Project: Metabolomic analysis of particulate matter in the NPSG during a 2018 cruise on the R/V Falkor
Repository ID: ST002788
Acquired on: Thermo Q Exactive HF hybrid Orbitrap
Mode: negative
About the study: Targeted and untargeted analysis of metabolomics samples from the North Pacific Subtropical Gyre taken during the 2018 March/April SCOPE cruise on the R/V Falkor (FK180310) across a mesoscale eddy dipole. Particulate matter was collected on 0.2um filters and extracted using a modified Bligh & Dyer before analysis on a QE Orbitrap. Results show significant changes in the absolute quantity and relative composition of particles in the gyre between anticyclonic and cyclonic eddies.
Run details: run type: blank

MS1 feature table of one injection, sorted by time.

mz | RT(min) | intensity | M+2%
588.799 | 20.65 | 5.0e5 | -
139.993 | 20.65 | 4.6e5 | -
704.107 | 20.65 | 4.5e5 | -
803.743 | 20.65 | 3.4e5 | -
99.005 | 20.65 | 1.7e5 | -
737.418 | 20.67 | 7.8e5 | -
761.750 | 20.67 | 3.8e5 | -
261.918 | 20.67 | 3.6e5 | -
147.067 | 20.67 | 3.4e5 | -
125.035 | 20.67 | 3.2e5 | -
98.024 | 20.67 | 3.0e5 | -
630.771 | 20.67 | 2.8e5 | -
652.817 | 20.67 | 2.0e5 | -
457.839 | 20.67 | 1.9e5 | -
569.814 | 20.68 | 5.1e5 | -
626.128 | 20.68 | 3.2e5 | -
485.855 | 20.68 | 3.1e5 | -
702.097 | 20.70 | 7.3e5 | -
293.920 | 20.70 | 2.3e5 | -
144.056 | 20.70 | 2.2e5 | -
343.897 | 20.71 | 3.8e5 | -
747.789 | 20.71 | 3.7e5 | -
123.970 | 20.73 | 6.5e5 | -
537.833 | 20.74 | 7.3e5 | -
757.748 | 20.74 | 4.2e5 | -
810.731 | 20.74 | 3.9e5 | -
651.782 | 20.74 | 3.5e5 | -
81.990 | 20.74 | 3.0e5 | -
81.045 | 20.76 | 7.2e5 | -
65.997 | 20.76 | 7.0e5 | -
641.782 | 20.76 | 6.3e5 | -
110.035 | 20.76 | 6.0e5 | -
101.988 | 20.76 | 5.5e5 | -
82.029 | 20.76 | 5.3e5 | -
716.789 | 20.76 | 5.2e5 | -
704.766 | 20.76 | 4.8e5 | -
354.892 | 20.76 | 4.1e5 | -
108.019 | 20.76 | 4.0e5 | -
137.035 | 20.76 | 3.4e5 | -
177.077 | 20.76 | 3.1e5 | -
323.899 | 20.76 | 2.9e5 | -
150.030 | 20.76 | 2.8e5 | -
166.061 | 20.76 | 2.7e5 | -
687.281 | 20.76 | 2.1e5 | -
201.078 | 20.76 | 2.1e5 | -
296.918 | 20.76 | 2.0e5 | -
175.062 | 20.77 | 6.1e5 | -
119.024 | 20.77 | 5.6e5 | -
150.066 | 20.77 | 5.2e5 | -
189.078 | 20.77 | 5.1e5 | -
133.051 | 20.77 | 5.1e5 | -
162.066 | 20.77 | 4.8e5 | -
121.040 | 20.77 | 4.5e5 | -
187.062 | 20.77 | 4.0e5 | -
160.051 | 20.77 | 3.4e5 | -
349.390 | 20.77 | 2.9e5 | -
90.009 | 20.77 | 2.8e5 | -
416.899 | 20.77 | 1.9e5 | -
737.419 | 20.79 | 6.4e5 | -
516.832 | 20.79 | 5.7e5 | -
204.970 | 20.79 | 2.7e5 | -
780.738 | 20.80 | 6.4e5 | -
60.957 | 20.80 | 3.1e5 | -
399.884 | 20.80 | 2.2e5 | -
830.051 | 20.81 | 4.7e5 | -
724.770 | 20.81 | 4.0e5 | -
795.403 | 20.81 | 3.6e5 | -
554.812 | 20.81 | 3.0e5 | -
610.293 | 20.81 | 2.9e5 | -
689.099 | 20.81 | 1.9e5 | -
115.075 | 20.83 | 2.5e5 | -
568.835 | 20.84 | 3.9e5 | -
833.718 | 20.84 | 3.7e5 | -
315.902 | 20.84 | 3.7e5 | -
270.942 | 20.84 | 2.7e5 | -
273.925 | 20.84 | 2.3e5 | -
621.286 | 20.86 | 7.7e5 | -
780.233 | 20.86 | 5.6e5 | -
711.765 | 20.86 | 3.0e5 | -
873.713 | 20.86 | 2.3e5 | -
814.732 | 20.86 | 2.1e5 | -
614.300 | 20.86 | 2.0e5 | -
190.954 | 20.86 | 1.9e5 | -
768.737 | 20.87 | 6.7e5 | -
622.796 | 20.87 | 5.7e5 | -
705.800 | 20.87 | 2.2e5 | -
227.332 | 20.89 | 3.9e5 | -
353.896 | 20.89 | 3.1e5 | -
207.953 | 20.89 | 2.4e5 | -
715.755 | 20.90 | 7.3e5 | -
251.421 | 20.90 | 3.9e5 | -
251.919 | 20.90 | 2.7e5 | -
256.927 | 20.90 | 1.9e5 | -
362.891 | 20.90 | 1.5e5 | -
720.767 | 20.92 | 2.7e5 | -
261.918 | 20.92 | 2.0e5 | -
114.935 | 20.92 | 1.6e5 | -
788.731 | 20.93 | 4.1e5 | -
239.929 | 20.93 | 3.9e5 | -
729.411 | 20.93 | 3.9e5 | -
716.255 | 20.93 | 3.1e5 | -
60.957 | 20.93 | 1.9e5 | -
641.282 | 20.95 | 7.2e5 | -
284.408 | 20.95 | 3.7e5 | -
689.099 | 20.95 | 2.5e5 | -
727.251 | 20.96 | 7.0e5 | -
724.757 | 20.96 | 3.0e5 | -
95.024 | 20.98 | 7.4e5 | -
82.040 | 20.98 | 7.3e5 | -
130.040 | 20.98 | 6.8e5 | -
108.019 | 20.98 | 6.6e5 | -
86.024 | 20.98 | 6.3e5 | -
124.051 | 20.98 | 5.8e5 | -
125.035 | 20.98 | 5.2e5 | -
138.066 | 20.98 | 5.1e5 | -
694.265 | 20.98 | 4.9e5 | -
110.035 | 20.98 | 4.7e5 | -
588.300 | 20.98 | 4.5e5 | -
149.046 | 20.98 | 4.4e5 | -
237.932 | 20.98 | 3.6e5 | -
147.067 | 20.98 | 2.7e5 | -
123.019 | 20.98 | 2.5e5 | -
146.071 | 20.98 | 2.4e5 | -
810.731 | 20.98 | 2.3e5 | -
576.802 | 20.99 | 7.2e5 | -
674.269 | 20.99 | 6.4e5 | -
663.274 | 20.99 | 4.4e5 | -
712.752 | 20.99 | 2.9e5 | -
310.935 | 20.99 | 2.4e5 | -
787.718 | 21.01 | 7.7e5 | -
807.714 | 21.01 | 6.1e5 | -
752.078 | 21.01 | 4.2e5 | -
833.213 | 21.01 | 3.9e5 | -
504.324 | 21.01 | 3.0e5 | -
204.970 | 21.01 | 2.6e5 | -
60.967 | 21.01 | 2.5e5 | -
622.296 | 21.01 | 2.3e5 | -
201.078 | 21.01 | 1.2e5 | -
545.820 | 21.02 | 2.9e5 | -
527.832 | 21.02 | 2.9e5 | -
485.855 | 21.02 | 2.0e5 | -
568.304 | 21.03 | 5.5e5 | -
514.820 | 21.03 | 5.3e5 | -
682.765 | 21.03 | 5.3e5 | -
818.716 | 21.03 | 4.4e5 | -
800.053 | 21.03 | 2.8e5 | -
384.856 | 21.03 | 2.8e5 | -
649.270 | 21.03 | 2.3e5 | -
764.731 | 21.03 | 2.0e5 | -
131.035 | 21.05 | 5.9e5 | -
123.055 | 21.05 | 5.4e5 | -
107.043 | 21.05 | 4.1e5 | -
61.017 | 21.05 | 3.7e5 | -
161.046 | 21.05 | 3.5e5 | -
462.339 | 21.05 | 3.2e5 | -
349.883 | 21.05 | 2.3e5 | -
60.967 | 21.05 | 2.3e5 | -
157.123 | 21.05 | 2.2e5 | -
584.788 | 21.06 | 3.9e5 | -
765.737 | 21.06 | 2.3e5 | -
735.742 | 21.08 | 6.2e5 | -
598.800 | 21.08 | 2.2e5 | -
328.889 | 21.08 | 1.9e5 | -
542.803 | 21.09 | 4.5e5 | -
119.024 | 21.09 | 3.4e5 | -
860.698 | 21.11 | 3.3e5 | -
82.974 | 21.11 | 2.9e5 | -
694.090 | 21.11 | 2.9e5 | -
735.238 | 21.11 | 2.6e5 | -
702.252 | 21.11 | 1.9e5 | -
689.433 | 21.11 | 1.4e5 | -
636.758 | 21.12 | 7.3e5 | -
617.776 | 21.12 | 7.0e5 | -
511.810 | 21.12 | 5.6e5 | -
603.773 | 21.12 | 5.5e5 | -
709.738 | 21.12 | 4.7e5 | -
762.721 | 21.12 | 4.6e5 | -
712.752 | 21.12 | 4.1e5 | -
606.787 | 21.12 | 4.0e5 | -
776.725 | 21.12 | 3.9e5 | -
471.836 | 21.12 | 3.3e5 | -
227.326 | 21.12 | 2.9e5 | -
829.707 | 21.12 | 2.1e5 | -
630.772 | 21.14 | 5.7e5 | -
365.373 | 21.14 | 3.9e5 | -
156.951 | 21.14 | 3.7e5 | -
394.862 | 21.14 | 3.4e5 | -
563.803 | 21.14 | 3.4e5 | -
663.772 | 21.14 | 2.1e5 | -
690.749 | 21.14 | 1.9e5 | -
139.975 | 21.15 | 7.1e5 | -
133.051 | 21.15 | 5.6e5 | -
162.066 | 21.15 | 5.5e5 | -
159.067 | 21.15 | 5.4e5 | -
147.067 | 21.15 | 5.0e5 | -
160.051 | 21.15 | 4.1e5 | -
186.078 | 21.15 | 4.0e5 | -
90.009 | 21.15 | 4.0e5 | -
202.073 | 21.15 | 3.2e5 | -
504.822 | 21.15 | 3.0e5 | -
190.073 | 21.15 | 3.0e5 | -
243.919 | 21.15 | 2.3e5 | -
742.723 | 21.17 | 5.1e5 | -
723.742 | 21.17 | 4.8e5 | -
61.002 | 21.17 | 3.9e5 | -
656.756 | 21.17 | 3.9e5 | -
671.761 | 21.17 | 3.3e5 | -
557.306 | 21.17 | 3.3e5 | -
577.302 | 21.17 | 2.6e5 | -
61.027 | 21.17 | 2.6e5 | -
646.744 | 21.17 | 2.0e5 | -
682.255 | 21.17 | 1.8e5 | -
689.740 | 21.18 | 5.5e5 | -
583.776 | 21.18 | 4.6e5 | -
684.738 | 21.18 | 3.5e5 | -
842.701 | 21.18 | 3.4e5 | -
322.887 | 21.18 | 3.4e5 | -
118.957 | 21.18 | 3.2e5 | -
610.290 | 21.18 | 2.9e5 | -
524.320 | 21.18 | 2.8e5 | -
736.738 | 21.18 | 2.3e5 | -
576.291 | 21.18 | 2.1e5 | -
766.684 | 21.18 | 2.0e5 | -
564.794 | 21.20 | 7.7e5 | -
376.371 | 21.20 | 7.5e5 | -
425.842 | 21.20 | 7.0e5 | -
524.806 | 21.20 | 6.1e5 | -
516.798 | 21.20 | 5.1e5 | -
328.850 | 21.20 | 4.0e5 | -
474.807 | 21.20 | 3.4e5 | -
872.648 | 21.20 | 3.0e5 | -
246.910 | 21.20 | 3.0e5 | -
488.783 | 21.20 | 2.7e5 | -
596.287 | 21.20 | 2.4e5 | -
815.702 | 21.20 | 2.1e5 | -
774.727 | 21.20 | 2.1e5 | -
519.798 | 21.20 | 1.9e5 | -
222.924 | 21.20 | 1.6e5 | -
200.941 | 21.21 | 4.7e5 | -
625.764 | 21.21 | 3.8e5 | -
365.872 | 21.21 | 3.6e5 | -
140.939 | 21.21 | 3.4e5 | -
448.790 | 21.21 | 2.9e5 | -
451.840 | 21.21 | 2.8e5 | -
697.727 | 21.21 | 2.2e5 | -
594.747 | 21.21 | 2.2e5 | -
222.885 | 21.21 | 1.9e5 | -
556.781 | 21.21 | 1.6e5 | -
622.297 | 21.21 | 1.4e5 | -
629.778 | 21.23 | 7.8e5 | -
342.883 | 21.23 | 7.6e5 | -
95.985 | 21.23 | 6.7e5 | -
434.815 | 21.23 | 4.4e5 | -
629.273 | 21.23 | 3.4e5 | -
138.066 | 21.23 | 3.3e5 | -
152.046 | 21.23 | 3.3e5 | -
649.768 | 21.23 | 3.2e5 | -
135.944 | 21.23 | 3.1e5 | -
618.776 | 21.23 | 2.7e5 | -
572.780 | 21.23 | 2.7e5 | -
262.878 | 21.23 | 2.5e5 | -
471.338 | 21.23 | 2.5e5 | -
184.929 | 21.23 | 2.2e5 | -
140.046 | 21.23 | 2.1e5 | -
660.720 | 21.23 | 1.8e5 | -
592.776 | 21.23 | 1.6e5 | -
101.023 | 21.23 | 1.3e5 | -
372.860 | 21.24 | 7.2e5 | -
670.761 | 21.24 | 6.9e5 | -
531.806 | 21.24 | 6.7e5 | -
180.932 | 21.24 | 5.6e5 | -
368.842 | 21.24 | 4.3e5 | -
478.824 | 21.24 | 4.3e5 | -
417.344 | 21.24 | 4.0e5 | -
371.847 | 21.24 | 3.6e5 | -
372.878 | 21.24 | 3.5e5 | -
187.062 | 21.24 | 3.1e5 | -
795.705 | 21.24 | 2.9e5 | -
177.077 | 21.24 | 2.6e5 | -
780.233 | 21.24 | 2.5e5 | -
161.957 | 21.24 | 2.3e5 | -
304.870 | 21.24 | 2.3e5 | -
255.233 | 21.24 | 2.3e5 | -
144.056 | 21.24 | 2.2e5 | -
485.799 | 21.24 | 1.8e5 | -
135.055 | 21.24 | 1.5e5 | -
82.040 | 21.26 | 4.7e5 | -
125.035 | 21.26 | 4.7e5 | -
137.035 | 21.26 | 3.6e5 | -
413.833 | 21.26 | 3.1e5 | -
580.772 | 21.26 | 2.6e5 | -
69.008 | 21.26 | 2.6e5 | -
540.780 | 21.26 | 2.5e5 | -
382.818 | 21.26 | 2.3e5 | -
251.919 | 21.26 | 2.2e5 | -
245.909 | 21.27 | 5.2e5 | -
391.843 | 21.28 | 3.7e5 | -
436.839 | 21.28 | 2.9e5 | -
622.760 | 21.28 | 2.6e5 | -
315.902 | 21.28 | 1.5e5 | -
185.971 | 21.28 | 1.4e5 | -
145.979 | 21.28 | 1.1e5 | -
477.812 | 21.30 | 3.5e5 | -
637.769 | 21.30 | 3.3e5 | -
450.817 | 21.30 | 2.8e5 | -
206.917 | 21.30 | 2.4e5 | -
410.824 | 21.30 | 2.1e5 | -
342.826 | 21.30 | 1.8e5 | -
550.790 | 21.30 | 1.7e5 | -
157.123 | 21.30 | 1.5e5 | -
284.906 | 21.30 | 1.4e5 | -
540.805 | 21.31 | 5.1e5 | -
418.356 | 21.31 | 4.5e5 | -
345.876 | 21.31 | 3.4e5 | -
678.747 | 21.31 | 3.2e5 | -
474.833 | 21.31 | 2.9e5 | -
323.899 | 21.31 | 2.6e5 | -
344.853 | 21.31 | 2.6e5 | -
364.362 | 21.31 | 2.2e5 | -
115.075 | 21.31 | 1.8e5 | -
380.847 | 21.31 | 1.7e5 | -
532.806 | 21.33 | 2.2e5 | -
191.057 | 21.33 | 2.0e5 | -
502.825 | 21.33 | 1.5e5 | -
330.874 | 21.34 | 1.6e5 | -
263.905 | 21.34 | 1.3e5 | -
451.342 | 21.36 | 2.9e5 | -
60.947 | 21.36 | 2.8e5 | -
61.027 | 21.36 | 2.6e5 | -
61.036 | 21.36 | 2.2e5 | -
406.858 | 21.36 | 1.8e5 | -
433.830 | 21.36 | 1.8e5 | -
196.936 | 21.36 | 1.7e5 | -
166.061 | 21.36 | 1.7e5 | -
262.907 | 21.37 | 7.6e5 | -
394.849 | 21.37 | 6.9e5 | -
606.780 | 21.37 | 3.6e5 | -
258.909 | 21.37 | 2.8e5 | -
181.958 | 21.39 | 5.8e5 | -
60.870 | 21.39 | 5.4e5 | -
419.868 | 21.39 | 3.2e5 | -
353.875 | 21.39 | 2.3e5 | -
230.924 | 21.39 | 2.2e5 | -
61.001 | 21.40 | 7.9e5 | -
156.939 | 21.40 | 1.6e5 | -
73.028 | 21.40 | 1.5e5 | -
368.869 | 21.42 | 5.3e5 | -
610.289 | 21.42 | 2.4e5 | -
622.755 | 21.42 | 2.1e5 | -
379.875 | 21.42 | 2.0e5 | -
288.887 | 21.42 | 1.7e5 | -
380.871 | 21.42 | 1.5e5 | -
300.893 | 21.42 | 1.3e5 | -
101.060 | 21.42 | 1.2e5 | -
97.040 | 21.43 | 3.3e5 | -
146.035 | 21.43 | 3.0e5 | -
141.965 | 21.43 | 2.8e5 | -
160.051 | 21.43 | 2.5e5 | -
288.920 | 21.43 | 2.2e5 | -
161.046 | 21.43 | 2.2e5 | -
173.046 | 21.43 | 2.1e5 | -
172.062 | 21.43 | 2.1e5 | -
191.057 | 21.43 | 2.1e5 | -
140.045 | 21.43 | 2.0e5 | -
216.089 | 21.43 | 1.7e5 | -
178.061 | 21.43 | 1.6e5 | -
89.013 | 21.43 | 1.5e5 | -
201.078 | 21.43 | 1.5e5 | -
193.072 | 21.43 | 1.3e5 | -
251.919 | 21.45 | 3.5e5 | -
590.803 | 21.45 | 3.4e5 | -
91.021 | 21.45 | 1.7e5 | -
299.882 | 21.45 | 1.6e5 | -
435.843 | 21.45 | 1.4e5 | -
60.974 | 21.45 | 1.4e5 | -
105.935 | 21.45 | 9.0e4 | -
247.931 | 21.46 | 5.0e5 | -
426.841 | 21.46 | 1.6e5 | -
304.870 | 21.46 | 1.4e5 | -
220.950 | 21.48 | 2.2e5 | -
133.040 | 21.48 | 1.9e5 | -
100.039 | 21.48 | 1.4e5 | -
108.056 | 21.48 | 1.4e5 | -
185.082 | 21.48 | 1.0e5 | -
60.870 | 21.49 | 5.6e5 | -
182.955 | 21.49 | 5.6e5 | -
333.880 | 21.49 | 1.8e5 | -
239.923 | 21.49 | 1.6e5 | -
198.078 | 21.49 | 1.5e5 | -
213.073 | 21.49 | 1.4e5 | -
238.889 | 21.49 | 1.4e5 | -
173.083 | 21.49 | 1.3e5 | -
96.056 | 21.49 | 1.2e5 | -
378.874 | 21.51 | 8.1e5 | -
248.927 | 21.51 | 5.8e5 | -
142.962 | 21.51 | 3.7e5 | -
206.937 | 21.51 | 3.6e5 | -
76.990 | 21.51 | 3.1e5 | -
75.993 | 21.51 | 3.0e5 | -
61.017 | 21.51 | 2.4e5 | -
287.924 | 21.51 | 2.4e5 | -
60.967 | 21.51 | 2.1e5 | -
114.985 | 21.51 | 1.6e5 | -
259.920 | 21.51 | 1.5e5 | -
121.028 | 21.51 | 1.3e5 | -
96.959 | 21.52 | 1.8e5 | -
